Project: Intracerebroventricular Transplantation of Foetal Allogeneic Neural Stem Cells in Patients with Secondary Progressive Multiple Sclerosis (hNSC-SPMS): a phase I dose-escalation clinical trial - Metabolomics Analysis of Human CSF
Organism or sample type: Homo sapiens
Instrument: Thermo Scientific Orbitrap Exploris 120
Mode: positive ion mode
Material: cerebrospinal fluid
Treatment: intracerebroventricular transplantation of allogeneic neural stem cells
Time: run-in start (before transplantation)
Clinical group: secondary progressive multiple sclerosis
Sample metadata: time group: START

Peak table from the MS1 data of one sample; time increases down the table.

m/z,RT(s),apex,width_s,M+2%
102.0340,36,5.9e5,2,-
296.9655,36,4.6e5,2,-
134.9889,36,2.5e5,1,-
253.9435,36,2.1e5,2,-
146.4969,36,2.0e5,2,-
110.5417,36,2.0e5,1,-
232.9230,36,1.9e5,2,-
318.0711,36,1.4e5,2,-
271.9165,36,1.2e5,2,-
285.0788,36,1.2e5,1,-
171.0425,36,1.1e5,1,-
97.9690,36,6.7e4,18,-
103.0528,36,5.8e5,2,-
167.0128,36,5.1e5,2,-
85.0449,36,5.1e5,2,-
239.9666,36,3.7e5,2,-
143.9968,36,3.5e5,2,-
233.6179,36,3.2e5,2,-
91.0277,36,2.8e5,2,-
75.0323,36,2.8e5,2,-
286.0259,36,2.5e5,2,-
243.0537,36,2.4e5,2,-
172.0454,36,2.3e5,2,-
119.0141,36,2.0e5,2,-
134.0450,36,1.8e5,2,-
317.0724,36,1.7e5,2,-
140.0275,36,1.6e5,2,-
104.5416,36,1.6e5,2,-
318.9085,36,1.5e5,2,-
99.0337,36,1.4e5,2,-
275.9470,36,1.4e5,2,-
227.9443,36,1.3e5,2,-
216.9506,36,1.3e5,2,-
202.9707,36,1.1e5,2,-
184.9605,36,9.9e4,3,-
112.0558,36,9.5e4,2,-
471.2078,36,9.2e4,2,-
242.9947,36,8.8e4,2,-
214.9124,36,6.7e4,1,-
298.9631,36,6.4e4,1,-
139.5273,36,7.1e5,2,-
97.5517,36,5.5e5,2,-
244.9468,36,5.2e5,3,-
156.0506,36,3.8e5,2,-
218.1569,36,3.6e5,2,-
280.0630,36,3.6e5,2,-
98.0345,36,3.2e5,2,-
156.0141,36,3.2e5,2,-
284.0215,36,3.2e5,2,-
128.5198,36,2.6e5,2,-
245.9948,36,2.4e5,2,-
142.0349,36,2.3e5,2,-
195.0614,36,2.3e5,2,-
140.5261,36,2.2e5,2,-
282.0309,36,2.1e5,2,-
91.5453,36,2.0e5,2,-
84.9598,36,2.0e5,2,-
182.9625,36,2.0e5,2,-
107.0398,36,1.9e5,2,-
129.0146,36,1.7e5,2,-
92.5414,36,1.6e5,2,-
122.5371,36,1.6e5,2,-
103.0505,36,1.4e5,2,-
140.0557,36,1.4e5,2,-
170.0298,36,1.1e5,2,-
208.0455,36,1.0e5,2,-
286.0194,36,9.6e4,2,-
232.1727,36,8.5e4,2,-
303.0275,36,8.1e4,2,-
399.2593,36,6.9e4,2,-
119.5153,36,6.7e4,2,-
188.1282,36,6.5e4,3,-
284.0277,36,6.5e4,2,-
168.0505,36,7.2e5,2,-
170.0410,36,6.9e5,2,-
224.9896,36,6.8e5,2,-
124.0412,36,6.6e5,2,-
82.0395,36,5.4e5,2,-
103.0546,36,4.8e5,2,-
286.9585,36,3.8e5,2,-
261.0054,36,3.8e5,2,-
95.5458,36,3.6e5,2,-
147.0251,36,3.5e5,2,-
118.0351,36,3.2e5,2,-
423.9550,36,2.9e5,2,-
242.6232,36,2.7e5,2,-
93.0389,36,2.6e5,2,-
99.5314,36,2.6e5,2,-
448.2907,36,2.5e5,26,-
80.0344,36,2.5e5,3,-
103.5607,36,2.3e5,2,-
284.0801,36,2.2e5,2,-
257.9772,36,2.2e5,2,-
90.0454,36,2.1e5,2,-
108.0733,36,1.9e5,1,-
76.0395,36,1.9e5,2,-
80.5320,36,1.8e5,2,-
317.5727,36,1.8e5,2,-
424.9561,36,1.7e5,2,-
260.0102,36,1.6e5,2,-
341.9245,36,1.6e5,2,-
400.9388,36,1.6e5,2,-
87.5343,36,1.5e5,2,-
283.0263,36,1.4e5,1,-
287.9594,36,1.4e5,2,-
130.5220,36,1.4e5,2,-
262.0064,36,1.3e5,1,-
172.0385,36,1.3e5,2,-
92.5225,36,1.3e5,2,-
221.6180,36,1.3e5,2,-
337.9694,36,1.2e5,2,-
304.9690,36,1.1e5,2,-
177.0509,36,1.0e5,2,-
86.0437,36,9.8e4,2,-
90.0467,36,8.9e4,2,-
300.8977,36,7.9e4,2,-
114.0219,36,7.7e4,1,-
276.9479,36,6.8e4,2,-
249.9256,36,6.2e4,2,-
103.0534,37,6.9e5,2,-
97.0545,37,3.0e5,1,-
103.5482,37,2.9e5,2,-
103.5426,37,2.8e5,2,-
165.0509,37,2.4e5,2,-
92.5405,37,2.2e5,2,-
84.0345,37,2.0e5,3,-
270.0309,37,1.8e5,2,-
263.0030,37,1.7e5,2,-
78.0369,37,1.7e5,2,-
170.0466,37,1.5e5,2,-
164.0669,37,1.4e5,2,-
425.9526,37,1.2e5,2,-
288.9559,37,1.1e5,2,-
193.0457,37,1.1e5,2,-
402.9361,37,1.0e5,2,-
159.0138,37,9.8e4,1,-
99.0442,37,8.8e4,2,-
111.0432,37,5.8e4,3,-
97.0532,37,3.8e5,2,-
109.5608,37,2.4e5,2,-
206.6489,37,1.5e5,2,-
86.9927,37,1.2e5,2,-
311.9716,37,1.1e5,2,-
161.0295,37,9.7e4,2,-
426.9539,37,9.3e4,2,-
72.5296,37,7.8e4,2,-
130.0863,37,2.4e5,3,-
325.0888,37,2.3e5,1,-
116.0708,37,1.6e5,2,-
239.0163,37,1.2e5,2,-
355.9799,37,1.1e5,2,-
174.0247,37,9.9e4,2,-
314.1037,37,7.9e4,1,-
156.0768,37,4.8e5,3,-
133.0972,37,2.8e5,2,-
309.9745,37,2.5e5,2,-
310.9754,37,1.1e5,2,-
291.9765,38,5.5e5,1,-
250.9500,38,4.5e5,1,-
404.9229,38,4.2e5,1,-
472.9104,38,4.2e5,1,-
540.8984,38,3.7e5,1,-
608.8858,38,2.7e5,1,-
426.9173,38,2.6e5,1,-
203.2230,38,1.8e5,3,-
542.8957,38,1.2e5,1,-
215.0877,38,1.1e5,1,-
304.8944,38,4.1e5,2,-
177.9961,38,3.2e5,2,-
795.8509,38,2.7e5,1,-
358.9300,38,1.9e5,1,-
728.8610,38,1.6e5,1,-
562.8923,38,1.6e5,1,-
931.8257,38,1.5e5,1,-
236.9068,38,1.5e5,1,-
806.8466,38,1.2e5,1,-
252.9476,38,8.0e4,1,-
590.8874,38,7.9e5,2,26
646.8754,38,2.5e5,1,-
863.8389,38,2.0e5,1,-
681.3700,38,1.8e5,1,-
291.1930,38,1.7e5,4,-
772.3542,38,1.5e5,1,-
160.1808,38,1.5e5,4,-
288.9182,38,1.4e5,1,-
508.8569,38,1.3e5,1,-
644.8320,38,1.1e5,1,-
205.9578,39,6.3e5,2,-
714.8630,39,5.8e5,1,-
850.8381,39,5.6e5,1,-
782.8504,39,5.2e5,1,-
918.8253,39,4.6e5,1,-
365.1935,39,4.0e5,4,-
220.9346,39,3.8e5,2,-
589.8856,39,3.2e5,2,-
885.3324,39,2.7e5,1,-
749.3578,39,2.6e5,1,-
919.3269,39,2.5e5,1,-
440.8694,39,2.0e5,2,-
372.8819,39,1.9e5,2,-
